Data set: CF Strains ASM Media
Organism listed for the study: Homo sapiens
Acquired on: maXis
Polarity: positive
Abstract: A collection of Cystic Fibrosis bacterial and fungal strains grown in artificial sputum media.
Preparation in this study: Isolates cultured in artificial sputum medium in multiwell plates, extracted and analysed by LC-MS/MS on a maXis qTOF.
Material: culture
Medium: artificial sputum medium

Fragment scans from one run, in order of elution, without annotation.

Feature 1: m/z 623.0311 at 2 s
166.0709;1325
269.9366;2085
274.9305;1033
289.9410;1617
290.9297;2670
291.9406;896
311.9516;1735
333.9473;1286
351.9606;1831
353.9611;1442
373.9967;1345
374.9751;877
393.9738;1831
395.9970;1384
411.9857;1930
413.9684;896
427.9787;1227
455.9955;1520
457.9777;838
475.9966;3078
477.9830;2357
478.9977;1384
496.0003;857
519.9952;1266
540.0064;9999
541.0096;2203
558.0163;3410
558.9869;1091
623.0338;6549

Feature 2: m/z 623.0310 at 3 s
166.9765;1715
180.8814;968
185.9452;938
271.9373;1011
287.1378;1305
289.9402;1320
290.9246;850
291.9345;865
327.9655;938
331.9549;821
332.9921;1275
349.9642;616
351.9563;1598
353.9439;924
354.0070;924
370.9508;938
373.9669;630
393.9670;2258
395.9629;645
411.9833;704
413.9776;2156
415.9696;2389
455.9910;2771
457.9732;1495
475.9943;2082
477.0181;689
477.6679;880
477.9939;4588
494.0047;1026
540.0052;8926
541.0038;2052
558.0154;2947
559.0215;1232
567.2973;953
602.0239;1305
623.0327;9999

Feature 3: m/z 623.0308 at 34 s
99.0085;1211
206.9775;1093
222.1416;1144
246.9231;1690
250.0403;1110
269.9380;1110
287.9474;973
289.9395;1400
309.9525;1246
311.9496;1058
331.9387;2594
333.9519;921
336.9467;1110
351.9539;1519
353.9573;1536
392.9685;1127
393.9680;4064
395.0558;1093
400.0101;1211
408.2500;1110
413.9756;1246
415.9674;1946
416.9514;1246
443.9243;1178
455.9922;1690
456.0812;1348
456.9902;1638
475.9892;1400
477.9411;1161
477.9872;4950
478.9826;1348
540.0068;9999
540.9496;1570
541.0217;2066
558.0146;1843
623.0329;8706

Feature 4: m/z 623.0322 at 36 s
120.0808;1109
131.9559;1000
204.9727;1250
227.9116;1172
270.0065;1359
289.9470;1469
291.9405;984
292.1616;1140
292.9265;1234
309.9560;1094
314.9536;1046
320.9830;1062
333.9503;1437
347.9601;1078
351.9574;1234
352.9727;1031
353.9685;1000
371.9697;1015
373.9633;1328
393.9666;1999
396.9506;1078
413.9761;1140
415.9778;1469
416.9463;1422
455.9810;1968
477.9880;4173
478.9736;1547
493.9986;1046
502.8860;1015
540.0056;6859
540.6768;984
541.0010;1593
543.7781;1000
558.0188;4655
620.6378;1015
623.0305;9999

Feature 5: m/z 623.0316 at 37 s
124.0095;942
125.9916;852
126.0901;1166
147.9839;942
175.0264;1285
188.0089;1181
204.0443;972
204.9726;912
267.9438;1599
269.9384;1599
287.9453;837
289.9554;807
303.3709;987
331.9608;777
336.9480;673
353.9518;1121
373.9674;1091
393.9702;628
411.9885;882
413.9786;912
415.9708;1046
431.9898;628
455.9886;3259
457.9790;702
459.8374;1046
475.9965;1121
477.0050;1255
477.9935;3780
478.1192;1032
493.9989;956
540.0060;7906
558.0139;1779
623.0279;9999

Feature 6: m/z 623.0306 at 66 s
107.0578;854
121.0171;823
125.9874;777
170.9660;899
204.9760;1097
247.9448;1037
248.9193;914
269.9357;1097
289.9446;1935
290.9293;975
311.9901;1280
329.9615;1204
330.9129;945
331.9528;1828
351.9612;1402
352.9301;960
361.9965;854
373.9699;823
393.9686;4099
396.9663;823
413.9778;1981
415.9673;1661
455.7754;854
455.9808;1082
457.9914;1052
459.3174;792
475.9943;2333
477.9897;5028
479.0062;792
540.0038;8643
541.0927;808
550.3848;808
558.0184;3644
595.3519;823
603.0645;960
623.0307;9999

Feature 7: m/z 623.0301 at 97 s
125.9899;1864
140.0079;958
142.0523;1306
248.9907;1481
270.9775;1063
289.9479;1603
290.0079;1045
292.9401;940
331.9564;1358
332.9339;1341
332.9677;1028
351.9890;958
370.9582;1132
393.9732;2090
399.9146;1063
413.9814;2194
415.9674;2177
433.9665;958
455.9859;1636
457.9680;1010
475.9909;5103
476.0282;1271
477.9901;6668
478.9732;1289
481.2801;976
539.9559;992
540.0051;5782
541.0049;1759
542.0024;976
542.8930;1167
544.0728;1149
558.0137;3325
559.0087;1533
563.9828;1271
566.3552;1184
623.0306;9999

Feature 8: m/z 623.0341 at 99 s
123.0110;1133
125.9876;1303
247.9310;1752
250.9182;1645
268.9903;1966
269.9371;1346
270.0067;1133
288.9257;1239
289.9451;1987
308.0180;1154
311.9444;1303
329.9612;1368
331.9536;1582
347.9789;1603
351.9705;2586
352.9380;1432
353.9484;1175
373.9677;2137
393.9733;2479
396.8440;1175
412.9672;1282
413.9749;1432
416.9540;1133
431.9898;1133
432.9695;1496
455.9850;4187
475.9933;4530
477.9902;3825
478.9893;1389
496.0171;1773
533.8213;1282
540.0042;9404
541.0112;1645
558.0128;3440
559.0312;1453
623.0328;9999

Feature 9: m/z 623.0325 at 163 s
86.9819;1346
168.0956;1236
180.9748;1810
204.9738;1324
218.1216;1634
248.9744;1346
270.9806;1280
285.9580;1457
288.9525;1236
290.9272;2251
336.9501;1875
349.9688;1280
351.9599;1964
372.1037;1611
389.1826;1214
393.9693;1435
395.9609;1810
399.2349;1214
403.0490;1589
413.9765;1810
430.0907;1236
455.9884;3289
456.0597;1280
456.9875;1369
457.9792;1523
475.9904;4854
477.9870;9447
478.1408;1324
478.9836;1589
493.1927;1236
540.0085;9382
541.0073;1435
549.2241;1568
558.0184;3200
558.0736;1479
623.0314;9999

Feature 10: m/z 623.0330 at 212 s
248.9133;1782
252.1203;2442
263.1650;2386
265.1099;1782
267.9449;1782
270.0459;1896
270.9810;2098
286.1786;2873
290.9215;1896
308.0110;1982
310.9945;1839
331.9485;2644
335.0303;1868
351.9616;3247
362.2465;2300
369.1154;1724
393.9686;3191
396.9614;1954
413.9762;2242
415.9754;3131
433.9958;1724
434.9589;2989
438.5298;1868
455.9863;4166
475.2248;1724
475.9973;2270
477.9876;4655
494.5583;2070
540.0066;9999
558.0128;2989
559.0132;1868
584.2972;1696
595.9542;1753
602.0228;1868
620.9255;2012
623.0326;9021

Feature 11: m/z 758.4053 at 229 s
98.0238;2221
148.9600;1424
196.9680;1087
199.1080;1135
207.1080;1063
227.1138;1328
245.1263;1160
247.1246;1256
262.1016;1836
268.1626;2680
322.1342;1160
326.1657;1111
341.1704;1618
344.1819;9999
345.1833;2295
346.1896;1063
371.1227;1111
387.2360;1183
388.1793;1280
428.2102;1183
443.2750;1087
459.2107;1111
459.8840;1280
491.2477;1232
516.1219;1401
568.8127;1328
588.3094;5122
590.3085;2198
599.4622;1666
613.7531;1256
623.3442;1305
631.8748;1377
644.1865;1305
644.3328;1377
666.3923;1305
724.8370;1280

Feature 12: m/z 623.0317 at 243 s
86.1090;1231
101.0482;1231
125.9910;1307
129.1169;1096
166.9763;1231
241.1588;1231
241.1804;1192
263.1163;1346
270.9739;1173
286.8781;1231
292.9229;1307
308.9637;1192
351.9630;1654
353.9479;1673
373.9608;1635
376.1909;1538
411.9782;2211
412.3326;1365
413.2372;1115
415.9722;2306
455.4740;2134
455.9948;2846
475.9915;2576
477.9898;1481
482.2135;1192
484.0880;1153
491.6531;1365
495.9972;1115
504.3042;1231
540.0069;9616
541.0071;2557
543.4996;1461
547.7111;1307
558.0207;2576
616.6819;1134
623.0298;9999

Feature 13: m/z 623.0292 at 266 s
120.0878;1666
121.1023;1724
128.1361;1954
173.1247;1954
178.9719;1839
181.0816;1781
207.9809;1925
212.1386;1954
265.1255;1666
269.9375;3133
287.9529;1983
289.9406;1666
330.1783;3764
333.9352;1724
348.1870;2586
351.0254;1666
378.9601;1724
393.9635;5000
396.9500;2011
411.9771;1638
413.9796;3133
414.0374;1753
455.9919;2615
457.9817;2758
458.9761;1753
459.3466;2126
474.7948;1638
475.9940;3677
477.9873;2326
478.9944;2615
503.9199;1638
540.0029;9999
540.0983;1724
541.0156;2270
558.0164;4915
623.0361;8906

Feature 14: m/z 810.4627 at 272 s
72.9658;2156
229.1285;1063
244.1284;1235
250.0780;1006
263.1390;1120
264.1396;1466
265.9746;1120
337.0342;1265
338.1335;1265
359.1203;1092
360.1943;9999
361.1974;2213
362.2122;1207
363.8749;1466
384.1872;1063
449.1202;1063
459.2578;2356
460.2424;1149
475.2808;1149
536.2853;1523
575.9515;1034
590.6131;1265
601.7668;1092
609.3440;2298
621.3411;1897
629.0052;1092
640.9267;1867
644.1011;1092
658.9370;1407
665.7360;1092
678.9828;1149
681.8139;1609
697.2068;1207
764.4541;1437
769.2046;1437
775.0265;1034

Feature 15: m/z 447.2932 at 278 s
112.0721;893
164.9278;1401
175.0948;1160
182.1025;1522
183.0883;1232
209.1443;1328
210.1344;845
211.1095;1208
215.0996;1063
228.1067;1473
241.1806;1305
246.9850;942
249.1170;1039
250.9558;1401
253.1271;555
260.9060;1160
276.9029;1401
278.9377;1135
287.1646;1256
289.9166;966
296.8830;1087
299.0379;1014
300.8660;1232
301.0522;555
314.9713;942
316.8792;918
339.0115;1160
339.9344;1377
385.2712;1039
391.2405;1039
427.2183;1014
445.1901;991
445.2941;1135
447.2952;9999

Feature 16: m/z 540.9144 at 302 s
106.0667;1349
125.0076;1183
152.9993;1930
154.0640;1100
160.0929;1162
181.0710;1245
182.0703;1141
202.9594;2282
210.0676;3818
211.0027;1328
230.9104;1017
234.2025;1141
274.0365;1183
275.0327;1224
288.1086;1286
328.8227;1162
332.9158;1141
333.0900;1162
342.0084;1141
352.8420;1224
352.9460;8007
353.9470;3257
354.9459;6762
356.9475;1369
379.0329;9999
380.0353;2303
381.0311;7446
382.0332;3610
383.0444;1183
424.4699;1307
439.7251;1203
453.0086;1100
458.9428;1162
491.2040;1203
538.9185;1266
540.9166;4502

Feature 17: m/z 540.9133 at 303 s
78.0276;584
139.0593;566
152.1381;694
153.0000;2256
154.0101;584
154.9965;858
163.1380;850
167.0252;594
182.0713;1224
200.9543;1141
202.9541;1406
209.0552;776
210.0698;4621
211.0693;594
236.2481;575
274.0307;1214
308.1189;575
332.7416;758
336.9342;703
352.1142;721
352.9479;9023
353.0005;1105
353.9523;2785
354.9460;8061
355.9504;2712
356.9495;950
379.0316;9999
380.0381;2492
381.0308;8969
382.0339;1369
433.4366;612
442.9238;1479
444.9274;1105
445.9330;630
538.9148;2622
540.9130;5244

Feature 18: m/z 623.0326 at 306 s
110.0945;1128
115.0323;1262
125.9913;1587
168.8286;1109
202.9329;1166
204.9712;1625
206.9667;1224
212.9142;1128
227.9298;1262
248.9126;1319
276.9164;1300
309.9477;1836
311.9589;1224
329.9667;1300
331.9543;1893
372.9944;1434
391.9785;2371
392.2678;1128
393.9783;2390
394.9829;1224
395.9632;1664
411.9721;1281
414.0223;1224
415.9715;1472
416.9531;1358
455.9826;3251
457.9807;1855
475.9947;2467
477.9911;2715
478.9902;1587
540.0063;9999
541.0083;1759
558.0189;3880
621.0162;1358
621.0891;1243
623.0336;7454

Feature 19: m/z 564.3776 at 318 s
176.0931;2574
177.0705;1975
232.8416;2274
235.9824;2035
244.1347;3352
245.1452;2635
252.1665;2335
297.1605;2335
307.0452;2874
314.0899;2693
314.9854;2693
336.1116;2754
340.1873;2035
340.8697;3291
347.2411;1975
351.1712;1497
361.0895;4010
361.1235;2274
370.8358;2874
377.0515;3532
405.2272;2813
449.1624;2095
457.0071;1975
466.2924;1437
469.1685;2874
491.2744;3052
500.0015;1437
508.2271;2454
550.1240;1676
551.5703;3652
561.3707;1616
561.5073;2993
562.4356;1676
564.3824;9999

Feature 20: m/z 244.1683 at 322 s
92.0626;878
94.1117;678
102.9293;893
112.9302;724
120.0394;1048
120.0547;1110
130.0680;616
140.9693;724
144.0399;570
144.0733;632
146.0557;616
156.0840;678
158.0603;1248
158.1595;616
159.0670;9999
160.0074;986
160.0714;1972
161.0728;755
161.2015;462
168.0796;3945
170.0601;940
172.0763;2496
172.1064;555
173.0831;847
174.0940;632
175.0606;724
177.0414;709
178.0399;893
183.0628;925
184.0748;4145
185.0775;893
186.0902;1048
196.1293;508
198.0996;770
199.0997;832
244.1667;4746

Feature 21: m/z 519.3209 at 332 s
136.0495;893
139.0054;1094
144.9671;915
162.0532;982
164.9304;1473
188.2046;1116
202.1067;915
243.1822;1027
245.1484;870
254.1085;1071
260.1632;9999
261.1705;4865
281.0499;870
284.9323;1027
293.1750;893
298.9039;893
299.0310;982
316.8191;1071
316.8687;960
331.2097;1138
332.7055;893
341.1340;960
353.8510;1227
354.8389;1005
355.2172;1428
357.9085;1005
398.9612;1116
399.3544;1138
403.2210;625
405.0072;870
407.2025;1540
427.1444;848
462.2748;982
482.8471;781
484.0228;937
519.3202;1071

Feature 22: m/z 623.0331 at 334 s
155.0711;1822
157.0141;1453
157.0838;1258
159.9897;1345
229.9205;1171
270.9348;1236
291.9440;1887
309.1978;1280
331.9524;1540
333.9937;1562
338.1809;1150
377.1863;1627
379.8394;1236
393.9681;3035
395.9553;1193
413.2655;1301
413.9785;1258
414.9788;1323
419.0116;1301
437.3187;1323
441.1473;1193
455.9900;1518
472.1006;1171
476.0009;2537
477.9909;4230
479.9767;1193
482.0040;1193
487.0929;1518
540.0011;9999
549.9371;1497
558.0165;4338
610.6054;1215
619.7413;1215
621.0831;1518
621.4178;8610
623.0359;8544

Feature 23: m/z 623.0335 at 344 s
103.9888;1369
125.9919;1071
185.9506;1170
206.9738;1091
216.1183;1052
217.0515;1091
219.0975;1111
244.9243;1250
252.9279;1151
271.9536;1190
281.9537;1151
282.2809;1170
291.9388;1647
331.9607;2262
333.9395;1289
351.9626;2242
352.9605;1091
384.9272;1190
393.9721;3075
413.9769;1944
415.9718;3195
416.9555;1052
444.3265;1111
454.6814;1449
455.9834;1905
457.9805;1548
476.2782;1170
477.9928;4326
520.0154;1210
540.0061;9684
541.0165;1369
558.0165;2122
559.0166;1389
603.0111;1131
620.4031;1389
623.0325;9999

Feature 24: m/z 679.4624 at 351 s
69.9613;956
110.0758;1108
130.9986;1152
166.1350;913
166.1683;913
198.8671;1804
218.1100;1196
252.2865;1413
281.1698;978
300.1906;1130
301.9323;696
307.0243;935
333.2024;1000
343.1416;1826
367.0900;804
411.2276;891
427.9993;1044
437.1985;956
454.1856;782
472.7923;1044
491.0674;1369
503.0420;870
512.7409;1022
526.0644;1174
532.0220;848
533.6602;1283
535.4756;826
550.9915;1500
552.3876;913
563.3317;1000
566.0762;1456
569.0411;1218
651.2191;1261
677.1558;826
677.4041;935
679.4592;9999

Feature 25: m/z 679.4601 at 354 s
118.0895;1411
133.9823;1022
151.0026;2065
155.0030;1104
175.1343;1288
185.0896;1288
196.8622;798
253.9912;961
257.9411;981
295.0294;859
326.8970;940
341.2074;1022
355.0522;716
357.2018;736
359.1920;777
413.1203;818
425.2074;777
428.2666;818
437.2608;981
445.1900;757
452.7717;1554
452.9832;1043
467.8174;961
497.2405;757
498.9841;818
515.0029;1493
516.9039;1207
517.0078;777
529.1007;798
539.0141;716
573.3260;1043
622.0324;1227
663.7117;1227
676.2099;1063
676.7419;1063
679.4579;9999

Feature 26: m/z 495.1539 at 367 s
129.1351;978
130.9896;659
143.0088;978
163.1102;1139
177.1605;801
184.0726;1886
190.9526;801
236.9332;712
244.8715;641
257.1214;641
261.1437;961
263.1940;925
265.0031;801
303.1011;1246
303.1288;854
308.8907;854
355.1198;659
358.1342;587
371.9622;409
380.2816;659
400.0898;463
405.0393;427
436.2224;659
437.1927;9999
437.2431;1085
438.1988;2739
439.2148;801
455.2158;1494
471.1730;463

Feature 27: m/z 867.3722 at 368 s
151.0076;484
167.8614;406
184.0716;494
187.0285;455
194.7817;474
270.0101;445
276.1231;426
284.0038;387
305.0146;523
312.2680;571
348.9512;368
400.8339;581
416.7164;329
420.8332;590
423.2057;484
437.1912;890
438.1929;358
439.1963;358
439.2421;687
452.8822;416
453.1666;9999
454.1713;2719
455.1726;1723
456.1639;455
468.1620;474
611.1322;494
667.0352;426
671.9677;348
685.3489;387
692.9573;435
699.1406;523
710.9691;735
718.8992;590
734.6060;494
766.1983;377
807.7960;561

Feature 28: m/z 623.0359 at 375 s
102.0880;1139
131.9560;946
164.9202;1119
168.0004;1101
186.9604;1719
189.1767;1370
202.8252;1487
263.0521;1061
266.1465;1235
290.9261;965
312.8406;946
319.2721;1061
324.1301;1255
332.9341;1081
352.9410;2239
363.0073;1081
371.2379;985
393.9678;2471
395.9592;1756
413.9773;1101
414.9811;985
449.1710;946
457.9810;2798
466.7992;1351
475.9956;1756
477.9924;4287
478.9911;1043
483.1005;1043
492.2841;1351
538.0040;1313
540.0037;9999
540.9999;985
558.0192;2355
586.8176;1081
593.5300;1197
623.0328;5521

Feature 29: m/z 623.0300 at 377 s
125.9897;1436
162.1544;1489
186.9631;1462
190.9580;1489
211.0287;1303
213.1594;1356
221.9788;1329
225.8785;1409
269.9333;3058
283.0162;1675
307.9446;1382
331.9564;1940
332.6911;1356
339.1873;1887
351.9577;1595
352.9654;1303
353.9569;1967
354.9362;1303
359.0565;1515
391.9676;1356
393.9664;5156
397.1110;1356
413.9819;2259
415.9647;1834
416.2293;1648
455.9872;2447
475.9880;3138
476.9900;1382
478.9980;1382
538.9773;1489
540.0082;9999
541.0054;1542
542.5089;1595
558.0213;2259
560.0482;1409
623.0314;9917

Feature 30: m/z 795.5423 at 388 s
116.0420;1139
120.1005;1139
141.0637;1224
157.1363;949
164.9330;1286
175.1422;949
233.1693;1097
246.9881;1350
253.1745;1540
254.9520;801
292.2261;823
367.1510;1182
371.1617;992
421.9590;781
437.1902;1244
451.1574;970
475.2159;1012
519.8367;801
525.2578;1012
571.0579;1034
575.0837;759
580.1575;928
593.3895;949
605.5765;1055
608.7015;886
608.8536;823
611.2524;1793
617.2798;1160
622.1889;759
680.6260;970
692.9724;759
719.8903;928
737.2908;801
741.5394;823
761.3247;865
795.5414;9999

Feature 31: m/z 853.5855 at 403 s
99.0819;1247
115.9587;809
119.9504;1532
175.1350;1313
185.9862;941
224.9448;1116
231.0770;962
233.1758;1466
291.2183;1138
339.2831;962
371.1582;831
394.7564;809
459.8299;962
478.3594;1138
495.2002;1138
513.2327;809
518.3191;2209
525.3864;1094
578.5175;1116
616.1506;1334
643.0839;875
646.9662;1182
664.2612;1006
670.6293;897
673.0355;809
769.3276;853
799.6141;941
808.0237;1160
815.0164;809
817.0209;941
841.2554;1138
849.3582;941
849.6015;788
851.5959;1028
851.6829;788
853.5856;9999

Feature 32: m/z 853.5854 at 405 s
104.1066;893
117.1002;1383
175.1350;1042
184.0744;1106
213.1597;851
242.2627;1170
259.1946;936
268.1288;1170
283.0200;1064
335.2672;1042
337.1370;1362
459.2491;1277
485.1044;1191
497.2192;1085
502.3966;851
524.2932;1191
528.3429;872
536.3094;1042
559.2119;1106
576.4918;958
591.5518;1128
596.9598;1064
601.6217;872
645.0158;1383
661.1957;1000
666.0502;915
666.3683;1064
667.4926;1170
727.4636;979
807.9833;893
808.0305;872
808.1243;1128
820.5358;915
850.3837;872
850.4938;936
853.5873;9999

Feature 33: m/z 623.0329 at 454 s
155.0725;2283
189.9678;1743
202.1125;2042
227.9208;1711
268.9854;1892
269.0473;1622
270.0035;1711
289.9362;2163
309.9460;2342
312.0151;1862
321.9564;1711
322.3060;2073
324.1465;2012
324.8699;1651
331.2209;2853
351.9580;2313
352.9395;1622
353.9560;2943
393.9687;3093
395.9734;3034
414.0166;1743
415.9709;1831
448.2491;1953
455.9863;3873
457.9808;1651
477.1640;1953
477.9872;5466
512.2958;1743
538.0121;1953
540.0064;5946
558.0206;4205
619.4301;1622
620.4057;2073
620.4849;1802
621.3567;1622
623.0365;9999

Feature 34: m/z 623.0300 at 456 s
83.0488;2880
107.0825;2235
114.9631;2274
149.0135;2614
149.9492;2728
161.1258;2388
184.0768;2766
191.1118;2955
208.9604;2274
245.9426;2121
249.2457;2197
270.9972;2311
271.9273;2160
271.9503;2577
273.9832;2085
282.0839;2463
288.0141;2274
289.9434;2235
290.9837;2235
291.9442;2085
350.9366;2085
393.9731;2274
415.9711;3108
447.7817;2463
455.9829;6708
475.9900;6667
476.9986;2311
477.9878;9893
540.0059;9999
540.4180;2424
558.0165;3069
563.8272;2085
619.4328;2880
619.5488;2046
620.6626;2274
623.0318;7729

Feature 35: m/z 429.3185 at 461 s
99.9900;886
107.0842;1193
132.9809;886
133.0611;1090
135.1144;852
143.9731;732
144.0852;1039
182.8705;665
184.0714;1005
202.0643;665
214.2170;732
214.8809;579
217.1569;988
241.1343;681
242.2190;903
242.2747;835
249.1107;868
254.1686;749
268.3041;665
295.2582;732
309.1945;1056
309.2741;920
325.3175;613
327.0751;749
350.8993;732
351.8084;613
353.1707;1090
354.3035;732
355.3182;613
368.3479;545
383.2293;596
388.2344;852
411.2719;937
413.1122;715
413.2900;545
429.3184;9999

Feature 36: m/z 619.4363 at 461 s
96.0851;1666
125.9919;2267
145.9932;1733
166.0837;1566
212.1042;2267
225.9262;1566
270.9742;1766
282.2742;1733
291.1872;1566
296.2052;2099
311.0043;1833
319.3184;2066
321.2348;2966
325.9632;1566
331.9515;1800
333.9503;2234
345.2248;1966
361.1725;1633
391.9633;2333
393.9664;1600
396.2855;2066
399.9504;1700
415.9711;1866
455.9811;2066
457.2791;1833
457.9808;1733
459.7181;1933
475.9934;3200
477.9875;2234
479.3661;1766
537.9531;2267
538.0499;1733
540.0075;9999
553.1353;1766
558.0125;3232
619.4341;7597

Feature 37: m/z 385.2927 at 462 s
83.0851;1471
97.0952;1512
99.0461;1492
109.0997;1302
134.0905;1030
140.1610;630
144.0877;714
145.0629;1071
153.0689;1282
159.1211;1261
185.1221;1576
195.1062;1282
199.1195;798
233.1542;1555
294.0539;1113
300.2905;1135
324.3243;2080
324.4005;1197
325.9741;1177
328.0807;1050
348.3533;1302
383.2256;735
383.3229;840
385.2922;9999

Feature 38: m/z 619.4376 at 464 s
95.0494;3841
127.9857;3536
133.0131;4205
177.0257;3231
180.9884;4328
191.8244;3170
211.1183;3780
212.0870;2986
215.1288;2986
226.9165;2986
260.1620;3108
289.9395;3718
289.9743;4023
307.2614;4146
310.2373;3413
311.9518;3293
313.9633;3595
330.9458;3413
345.1922;3048
351.9602;3475
371.9546;3780
395.2260;2926
413.9760;5120
414.9651;4328
435.9726;3841
473.0606;3413
476.0053;7073
477.9943;5425
499.3308;3108
540.0061;9999
541.0106;3475
558.0158;4695
559.0045;3048
570.4218;3351
593.8160;3293
616.4606;2926

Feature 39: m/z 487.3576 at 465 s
77.0387;9999
125.0011;9318
133.0911;8637
176.1725;8980
176.9596;8130
193.0819;6439
193.1952;8468
212.1334;4405
228.1759;5927
228.9513;7961
259.8861;6946
267.1693;4405
315.1939;9999
318.2221;6270
340.2280;5758
357.2172;7792
373.2248;5927
383.1169;5927
393.3749;7454
444.3227;6777
447.2523;4744
450.9721;4744
479.8165;5251
482.9130;3896
484.3513;5589

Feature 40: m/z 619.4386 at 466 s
95.0844;2313
124.9966;2206
136.9252;2064
149.0112;1743
167.8408;2883
181.1436;2278
224.2266;2135
237.0649;1921
270.9222;1743
274.9220;2029
287.9368;2313
289.9411;3523
297.2379;2242
329.9486;1850
331.9436;3701
334.9249;1850
345.2255;1850
349.9731;1850
351.0226;1743
351.9617;2634
353.9485;3808
354.9365;1780
393.9647;3061
413.2743;1815
415.9747;2776
416.9640;1921
435.3554;1886
455.9798;2668
475.9953;4875
477.0080;1886
477.9927;9999
540.0052;9535
540.0997;2597
541.0189;3095
558.0242;3593
619.4368;4875
